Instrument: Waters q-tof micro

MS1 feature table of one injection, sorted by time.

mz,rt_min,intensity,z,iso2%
662.512,3.84,5.1e3,1,-
726.505,3.84,3.9e3,-,-
879.575,3.84,2.5e3,-,-
883.522,3.84,1.7e3,-,-
920.553,3.84,1.7e3,-,-
742.478,3.84,1.4e3,-,-
814.548,3.85,6.8e3,1,-
796.514,3.85,2.6e3,-,-
755.533,3.85,1.9e3,-,-
725.552,3.85,1.6e3,-,-
777.565,3.85,1.5e3,-,-
576.506,3.86,2.2e3,-,-
803.532,3.86,1.9e3,-,-
743.541,3.86,1.7e3,-,-
910.564,3.86,1.4e3,-,-
862.549,3.86,4.1e3,-,-
760.511,3.86,3.6e3,-,-
603.527,3.86,2.5e3,-,-
736.585,3.86,8.3e3,-,-
738.543,3.86,5.8e3,1,-
730.465,3.86,1.6e3,-,-
750.507,3.86,1.5e3,-,-
760.586,3.86,1.3e3,-,-
906.597,3.87,2.3e3,-,-
339.290,3.87,8.3e3,1,-
765.525,3.87,5.1e3,-,-
746.514,3.87,4.5e3,1,-
822.520,3.87,2.0e3,1,-
797.525,3.87,1.6e3,-,-
782.482,3.87,1.4e3,-,-
829.672,3.87,1.3e3,-,-
737.588,3.87,3.5e3,-,-
775.548,3.87,2.8e3,-,-
817.606,3.87,1.4e3,-,-
727.515,3.88,7.5e3,-,-
818.577,3.88,2.6e3,-,-
729.521,3.88,2.0e3,-,-
734.573,3.88,1.7e3,-,-
721.581,3.88,6.8e3,-,-
909.548,3.88,4.1e3,1,-
